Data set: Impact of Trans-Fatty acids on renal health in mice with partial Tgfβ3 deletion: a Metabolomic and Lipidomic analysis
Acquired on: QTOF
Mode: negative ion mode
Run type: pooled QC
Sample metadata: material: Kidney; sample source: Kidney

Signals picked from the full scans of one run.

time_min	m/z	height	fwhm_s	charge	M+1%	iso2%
9.41	529.239	1.7e3	11	-	-	-
9.41	327.184	1.4e3	291	-	-	-
9.41	525.238	1.3e3	11	-	-	-
9.41	122.931	1.3e3	12	-	-	-
9.41	976.946	1.2e3	29	-	-	-
9.41	218.868	1.1e3	87	-	-	-
9.41	530.267	1.0e3	9	-	-	-
9.43	560.215	3.3e3	14	-	-	-
9.43	92.921	2.9e3	17	-	-	-
9.43	495.324	2.8e3	11	1	35	-
9.43	531.239	2.5e3	10	1	28	42
9.43	160.990	2.4e3	17	-	-	-
9.43	564.252	2.3e3	12	1	38	-
9.43	90.998	2.0e3	22	-	-	-
9.43	426.968	1.6e3	24	-	-	-
9.43	126.936	1.6e3	19	-	-	-
9.43	338.874	1.6e3	25	-	-	-
9.43	528.238	1.5e3	11	-	-	-
9.43	90.905	1.4e3	17	-	-	-
9.43	861.674	1.2e3	10	1	65	-
9.43	137.899	1.1e3	18	-	-	-
9.43	244.972	1.1e3	48	-	-	-
9.43	393.172	9.7e2	231	-	-	-
9.43	896.567	9.3e2	10	1	65	90
9.43	924.937	9.2e2	483	-	-	-
9.43	527.239	9.0e2	10	-	-	-
9.45	158.979	3.9e3	378	-	-	-
9.45	118.993	3.7e3	30	-	-	-
9.45	93.909	3.4e3	16	-	-	-
9.45	135.902	3.1e3	19	-	-	-
9.45	88.970	2.3e3	21	-	-	-
9.45	611.321	2.3e3	10	1	34	-
9.45	149.908	1.6e3	31	-	-	-
9.45	420.843	1.4e3	43	-	-	-
9.45	530.239	1.3e3	10	-	-	-
9.45	159.981	1.3e3	149	-	-	-
9.45	562.297	1.3e3	11	-	-	-
9.45	94.918	1.2e3	24	-	-	-
9.45	916.618	1.2e3	12	1	67	-
9.45	597.304	1.1e3	12	-	-	-
9.45	648.184	9.5e2	11	-	-	-
9.45	86.976	9.0e2	23	-	-	-
9.46	552.267	3.5e3	14	1	35	40
9.46	132.960	2.1e3	36	-	-	-
9.46	310.931	1.8e3	238	-	-	-
9.46	635.410	1.6e3	13	1	55	-
9.46	906.595	1.3e3	11	1	57	51
9.46	892.944	1.1e3	28	-	-	-
9.46	176.951	1.1e3	31	-	-	-
9.46	292.983	1.1e3	47	-	-	-
9.46	57.951	1.0e3	23	-	-	-
9.46	996.946	9.9e2	238	-	-	-
9.46	888.938	9.8e2	75	-	-	-
9.46	549.190	9.6e2	14	-	-	-
9.48	221.948	2.4e3	201	-	-	-
9.48	554.222	1.7e3	15	1	42	-
9.48	915.598	1.0e3	89	-	-	-
9.48	542.239	9.0e2	12	-	-	-
9.50	304.914	3.0e3	436	-	-	-
9.50	546.190	2.2e3	17	1	39	-
9.50	320.887	1.3e3	555	-	-	-
9.50	180.900	1.3e3	45	-	-	-
9.50	561.217	1.1e3	16	-	-	-
9.50	150.963	9.5e2	52	-	-	-
9.50	68.996	9.1e2	62	-	-	-
9.50	342.980	9.0e2	108	-	-	-
9.51	548.186	2.5e3	18	-	-	-
9.51	262.858	1.1e3	17	-	-	-
9.51	128.933	9.3e2	91	-	-	-
9.53	163.924	1.9e3	16	-	-	-
9.53	117.000	1.8e3	25	-	-	-
9.53	92.024	1.2e3	54	-	-	-
9.53	176.979	9.4e2	13	-	-	-
9.55	114.989	2.7e3	371	-	-	-
9.55	850.953	1.4e3	97	-	-	-
9.56	307.856	1.6e3	286	-	-	-
9.56	800.957	9.6e2	495	-	-	-
9.58	225.006	1.5e3	42	-	-	-
9.58	196.970	1.0e3	157	-	-	-
9.58	167.039	9.5e2	114	-	-	-
9.61	974.933	1.4e3	140	-	-	-
9.61	146.961	1.2e3	25	-	-	-
9.61	740.487	1.1e3	26	1	45	-
9.61	236.950	9.3e2	47	-	-	-
9.63	874.588	1.4e3	21	1	56	-
9.63	146.899	1.2e3	190	-	-	-
9.63	151.007	1.2e3	103	-	-	-
9.66	792.492	1.9e3	19	1	57	-
9.68	920.594	3.2e3	17	1	53	20
9.68	815.113	2.0e3	106	-	-	-
9.71	832.093	2.1e3	113	1	48	-
9.71	180.900	1.1e3	25	-	-	-
9.71	227.000	1.0e3	11	-	-	-
9.76	726.122	1.1e3	85	-	-	-
9.76	727.119	1.1e3	92	-	-	-
9.78	397.227	1.5e3	47	-	-	-
9.78	719.148	1.1e3	88	1	63	89
9.78	805.079	9.7e2	110	-	-	-
9.78	460.004	9.6e2	17	-	-	-
9.80	814.112	2.9e3	113	-	-	-
9.80	804.517	1.1e3	36	-	-	-
9.80	162.839	9.0e2	72	-	-	-
9.81	798.529	3.6e3	16	-	-	-
9.81	699.123	1.0e3	49	-	-	-
9.81	844.567	8.9e2	121	-	-	-
9.83	746.045	1.7e3	71	1	59	-
9.83	745.047	1.4e3	104	-	-	-
9.85	804.078	1.4e3	104	-	-	-
9.85	784.096	1.1e3	128	-	-	-
9.85	786.156	1.1e3	121	-	-	-
9.86	252.997	2.2e3	166	-	-	-
9.86	799.532	1.5e3	20	-	-	-
9.86	803.135	1.4e3	85	-	-	-
9.86	783.096	1.3e3	109	-	-	-
9.88	775.140	2.2e3	98	-	-	-
9.88	226.966	1.5e3	58	-	-	-
9.88	742.502	1.4e3	24	1	62	-
9.88	827.102	1.1e3	112	-	-	-
9.91	180.917	1.1e3	41	-	-	-
9.91	1066.653	9.2e2	17	1	72	-
9.93	256.934	1.1e3	22	-	-	-
9.95	785.094	1.1e3	68	-	-	-
9.96	806.073	1.3e3	87	-	-	-
9.96	781.521	9.5e2	59	-	-	-
9.98	744.047	2.4e3	112	-	-	-
9.98	842.552	1.4e3	57	-	-	-
9.98	776.140	1.2e3	91	1	55	-
10.00	830.555	1.4e3	35	-	-	-
10.00	295.992	1.3e3	169	-	-	-
10.01	810.034	2.3e3	100	-	-	-
10.01	826.101	1.2e3	135	-	-	-
10.01	730.583	1.1e3	9	-	-	-
10.03	802.137	2.2e3	107	-	-	-
10.06	725.122	1.9e3	88	-	-	-
10.06	357.027	1.3e3	146	-	-	-
10.06	902.135	1.1e3	86	-	-	-
10.06	225.006	1.0e3	45	-	-	-
10.06	68.996	9.5e2	127	-	-	-
10.08	816.104	1.6e3	100	1	57	-
10.08	651.104	9.9e2	156	-	-	-
10.10	785.154	1.5e3	98	-	-	-
10.10	376.950	9.4e2	15	-	-	-
10.10	886.579	8.9e2	56	-	-	-
10.11	904.133	8.9e2	101	-	-	-
10.13	226.998	1.4e3	99	-	-	-
10.13	256.954	1.0e3	53	-	-	-
10.15	844.486	2.0e3	17	-	-	-
10.15	558.233	1.8e3	14	1	36	63
10.15	858.593	1.4e3	17	-	-	-
10.16	549.338	1.5e3	13	1	40	-
10.16	568.263	1.2e3	13	-	-	-
10.18	972.586	1.6e3	14	1	64	-
10.20	523.989	1.1e3	215	-	-	-
10.20	845.490	1.1e3	16	-	-	-
10.20	244.974	1.0e3	9	-	-	-
10.25	808.039	2.1e3	107	-	-	-
10.25	823.062	1.5e3	106	1	51	-
10.28	176.950	9.7e2	20	-	-	-
10.30	894.574	9.2e2	15	-	-	-
10.31	1086.677	1.2e3	13	1	69	-
10.31	771.147	1.0e3	123	-	-	-
10.33	282.011	1.3e3	136	-	-	-
10.36	917.539	9.2e2	36	-	-	-
10.41	225.916	9.3e2	97	-	-	-
10.45	812.033	1.2e3	99	-	-	-
10.45	211.021	9.4e2	67	-	-	-
10.46	822.062	3.2e3	108	-	-	-
10.46	835.161	1.2e3	121	1	46	-
10.46	355.987	9.4e2	185	-	-	-
10.51	329.030	3.9e3	166	-	-	-
10.51	809.039	1.4e3	99	-	-	-
10.53	239.905	1.1e3	152	-	-	-
10.55	218.868	1.2e3	133	-	-	-
10.56	235.926	2.6e3	367	-	-	-
10.58	1084.663	1.6e3	15	1	69	-
10.58	866.103	1.4e3	154	-	-	-
10.58	756.599	1.1e3	13	1	61	-
10.60	672.027	1.1e3	169	-	-	-
10.63	1038.657	1.6e3	14	1	65	-
10.65	206.988	2.3e3	9	-	-	-
10.65	1225.742	1.7e3	14	1	69	30
10.65	596.010	1.5e3	167	-	-	-
10.65	383.353	9.9e2	29	-	-	-
10.66	175.961	9.0e2	49	-	-	-
10.68	901.544	9.2e2	55	-	-	-
10.70	1271.747	1.5e3	11	1	69	-
10.75	880.085	2.8e3	161	-	-	-
10.75	521.992	1.9e3	162	-	-	-
10.75	256.935	1.3e3	204	-	-	-
10.75	598.008	1.0e3	167	-	-	-
10.75	180.899	1.0e3	110	-	-	-
10.76	879.088	2.4e3	165	-	-	-
10.78	146.961	1.2e3	53	-	-	-
10.80	742.503	1.5e3	18	-	-	-
10.81	447.975	2.9e3	216	-	-	-
10.81	868.569	1.7e3	109	1	60	-
10.83	329.958	1.1e3	174	-	-	-
10.85	872.053	9.7e2	114	-	-	-
10.86	876.604	3.3e3	13	1	57	19
10.86	742.545	2.4e3	15	1	65	-
10.86	670.029	1.4e3	170	-	-	-
10.86	291.884	9.3e2	14	-	-	-
10.88	459.004	2.2e3	242	-	-	-
10.88	990.597	1.5e3	12	1	53	-
10.88	430.006	1.2e3	226	-	-	-
10.90	256.953	9.3e2	90	-	-	-
10.90	330.031	9.3e2	165	-	-	-
10.91	376.950	9.8e2	80	-	-	-
10.93	878.087	3.5e3	163	-	-	-
10.95	127.870	3.6e3	169	-	-	-
10.95	798.528	3.0e3	30	-	-	-
10.95	299.935	2.5e3	223	-	-	-
10.95	740.487	1.8e3	18	1	43	-
10.95	1051.943	9.8e2	253	-	-	-
10.95	788.524	9.4e2	34	1	58	-
10.96	719.534	3.5e3	23	1	47	-
10.98	339.988	1.7e3	246	-	-	-
10.98	413.003	1.0e3	222	-	-	-
11.00	804.520	9.4e2	68	-	-	-
11.00	1151.705	9.3e2	12	-	-	-
11.01	374.955	2.0e3	163	-	-	-
11.01	865.107	1.3e3	136	-	-	-
11.01	810.528	9.4e2	40	2	140	-
11.03	503.066	1.3e3	173	-	-	-
11.03	180.917	1.2e3	45	-	-	-
11.03	862.159	8.9e2	116	-	-	-
11.05	881.085	2.1e3	161	-	-	-
11.05	460.002	1.4e3	243	-	-	-
11.05	244.972	9.2e2	4	-	-	-
11.06	429.048	2.1e3	164	-	-	-
11.06	833.162	1.8e3	136	-	-	-
11.06	870.055	1.6e3	147	-	-	-
11.06	449.971	1.5e3	161	-	-	-
11.08	235.943	3.1e3	776	1	17	-
11.08	861.162	1.5e3	150	-	-	-
11.08	869.060	1.1e3	130	-	-	-
11.10	867.105	9.5e2	139	-	-	-
11.13	874.132	2.0e3	100	-	-	-
11.13	1022.662	1.7e3	13	1	74	-
11.13	871.055	1.1e3	136	-	-	-
11.15	146.962	1.1e3	16	-	-	-
11.15	363.927	9.6e2	130	-	-	-
11.16	534.020	1.3e3	240	-	-	-
11.16	1136.653	1.2e3	11	-	-	-
11.16	225.006	1.1e3	27	-	-	-
11.18	242.944	2.7e3	298	-	-	-
11.18	129.976	2.2e3	110	-	-	-
11.18	868.060	1.4e3	140	-	-	-
11.18	402.976	9.7e2	159	-	-	-
11.18	244.974	9.1e2	34	-	-	-
11.20	859.163	2.4e3	164	-	-	-
11.21	328.956	3.5e3	162	-	-	-
11.21	283.008	9.2e2	17	-	-	-
11.25	375.951	3.4e3	160	-	-	-
11.25	866.551	1.4e3	43	1	60	-
11.25	834.163	1.3e3	145	-	-	-
11.28	301.932	1.3e3	191	-	-	-
11.28	255.942	1.0e3	117	-	-	-
11.28	427.858	9.4e2	20	-	-	-
11.30	627.499	1.3e3	10	1	40	-
11.30	902.133	9.6e2	13	-	-	-
11.31	330.953	1.5e3	161	-	-	-
11.31	146.958	1.2e3	20	-	-	-
11.31	448.976	1.1e3	213	-	-	-
11.31	577.086	1.0e3	173	-	-	-
11.35	181.926	1.3e3	119	-	-	-
11.36	225.006	9.6e2	29	-	-	-
11.38	782.532	3.1e3	24	1	47	17
11.38	864.106	1.5e3	138	-	-	-
11.40	974.602	2.4e3	14	1	60	-
11.40	959.526	9.9e2	13	1	72	-
11.41	781.520	2.5e3	18	-	-	-
11.41	860.609	1.9e3	18	1	48	-
11.41	875.510	1.1e3	31	-	-	-
11.41	949.510	9.8e2	39	-	-	-
11.43	370.003	1.9e3	244	-	-	-
11.43	876.501	1.0e3	33	-	-	-
11.43	236.950	9.0e2	13	-	-	-
11.45	846.500	3.2e3	13	1	51	19
11.45	735.520	1.1e3	25	-	-	-
11.45	877.140	1.0e3	14	-	-	-
11.46	180.987	3.0e3	180	-	-	-
11.46	881.523	2.1e3	36	-	-	-
11.46	797.517	1.3e3	40	-	-	-
11.46	891.477	1.3e3	32	-	-	-
11.46	890.473	1.2e3	34	-	-	-
11.46	896.588	9.1e2	15	-	-	-
11.48	685.529	3.8e3	32	1	42	-
11.50	865.502	3.8e3	17	1	51	23
11.50	760.557	2.1e3	14	1	49	-
11.51	748.559	1.8e3	36	-	-	-
11.51	714.552	1.5e3	13	-	-	-
11.51	394.891	1.0e3	288	-	-	-
11.53	162.839	8.9e2	55	-	-	-
11.55	815.543	1.1e3	38	-	-	-
11.56	882.528	1.2e3	38	-	-	-
11.56	243.889	9.2e2	105	-	-	-
11.58	860.163	2.0e3	158	-	-	-
11.58	554.481	9.8e2	13	-	-	-
11.61	817.501	3.9e3	44	1	53	-
11.61	293.987	1.8e3	242	-	-	-
11.61	746.045	1.2e3	124	-	-	-
11.61	376.950	9.9e2	55	-	-	-
11.61	522.992	9.8e2	163	-	-	-
11.63	352.857	1.4e3	13	-	-	-
11.63	180.917	1.0e3	43	-	-	-
11.65	841.501	2.2e3	20	-	-	-
11.66	533.022	1.8e3	244	-	-	-
11.66	758.615	1.0e3	23	1	51	-
11.68	183.011	1.0e3	88	-	-	-
11.70	310.964	1.6e3	81	-	-	-
11.76	793.501	2.9e3	44	-	-	-
11.78	765.575	1.8e3	28	-	-	-
11.80	794.516	1.5e3	22	-	-	-
11.81	255.010	2.8e3	173	-	-	-
11.83	766.577	1.2e3	28	-	-	-
11.85	801.536	9.7e2	29	-	-	-
11.86	735.548	1.2e3	23	-	-	-
11.86	608.038	1.1e3	243	-	-	-
11.90	764.562	1.6e3	20	-	-	-
11.90	288.936	1.5e3	361	-	-	-
11.90	225.006	8.9e2	8	-	-	-
11.93	151.007	9.0e2	114	-	-	-
11.95	378.919	1.5e3	251	-	-	-
11.95	144.897	9.1e2	186	-	-	-
11.96	734.552	3.6e3	24	-	-	-
12.00	763.560	3.1e3	19	-	-	-
12.00	597.011	1.0e3	164	-	-	-
12.03	384.936	9.4e2	47	-	-	-
12.05	226.027	9.1e2	27	-	-	-
12.05	977.152	8.9e2	83	-	-	-
12.10	897.081	1.7e3	127	-	-	-
12.10	129.867	1.1e3	18	-	-	-
12.11	847.160	2.9e3	125	-	-	-
12.11	812.547	1.1e3	19	-	-	-
12.11	850.158	1.1e3	117	-	-	-
12.13	698.557	1.3e3	12	1	58	-
12.15	254.937	2.9e3	168	-	-	-
12.18	883.064	1.7e3	71	-	-	-
12.20	570.466	2.2e3	15	1	44	49
12.20	534.489	2.2e3	15	-	-	-
12.20	597.485	2.1e3	15	1	43	-
12.20	98.939	1.3e3	174	-	-	-
12.21	669.383	2.8e3	13	1	35	-
12.21	352.858	1.4e3	34	-	-	-
12.21	143.898	1.2e3	58	-	-	-
12.21	855.502	1.1e3	25	-	-	-
12.21	748.513	1.0e3	39	-	-	-
12.21	909.579	9.2e2	8	-	-	-
12.23	885.055	1.4e3	60	1	88	-
12.26	102.934	1.8e3	322	-	-	-
12.26	822.528	1.3e3	41	-	-	-
12.28	882.069	1.9e3	230	-	-	-
12.28	146.961	1.0e3	10	-	-	-
12.28	365.921	9.6e2	23	-	-	-
12.28	803.195	9.3e2	56	-	-	-
12.30	671.382	1.1e3	17	-	-	-
12.30	535.493	9.4e2	15	-	-	-
12.31	848.161	2.3e3	125	-	-	-
12.33	798.528	1.6e3	26	-	-	-
12.33	97.932	1.0e3	280	-	-	-
12.33	225.006	8.9e2	18	-	-	-
12.35	884.055	2.3e3	64	-	-	-
12.35	248.963	2.2e3	211	-	-	-
12.35	316.948	1.4e3	142	-	-	-
12.35	976.151	9.4e2	111	-	-	-
12.36	130.944	1.3e3	138	-	-	-
12.36	771.562	1.1e3	26	-	-	-
12.36	180.917	9.8e2	37	-	-	-
12.38	1000.942	1.8e3	365	-	-	-
12.38	942.081	1.0e3	38	-	-	-
12.38	659.512	9.3e2	13	-	-	-
12.40	853.578	1.1e3	41	1	58	-
12.41	820.547	1.1e3	20	-	-	-
12.43	782.532	2.5e3	21	1	50	-
12.48	532.021	3.6e3	248	-	-	-
12.48	900.120	1.8e3	114	-	-	-
12.50	895.497	2.2e3	30	-	-	-
12.51	945.510	3.1e3	28	1	60	-
12.51	915.475	2.3e3	32	-	-	-
12.51	1013.497	1.8e3	32	-	-	-
12.51	1450.133	1.2e3	16	1	78	-
12.51	832.525	1.1e3	25	-	-	-
12.51	929.531	9.8e2	23	-	-	-
12.53	568.495	1.9e3	10	-	-	-
12.53	833.514	1.6e3	37	-	-	-
12.53	863.540	1.0e3	24	-	-	-
12.53	873.511	9.7e2	20	1	63	-
12.55	890.122	2.6e3	149	-	-	-
12.55	764.554	2.5e3	24	-	-	-
12.55	829.499	1.5e3	27	1	48	-
12.55	1028.461	1.4e3	32	1	89	48
12.55	896.494	1.1e3	30	-	-	-
12.56	680.058	2.2e3	256	-	-	-
12.56	1019.513	2.1e3	38	-	-	-
12.56	914.470	1.7e3	29	-	-	-
12.56	805.525	1.5e3	22	-	-	-
12.56	847.489	1.5e3	31	1	63	-
12.56	857.114	1.3e3	101	-	-	-
12.56	1014.498	1.1e3	31	-	-	-
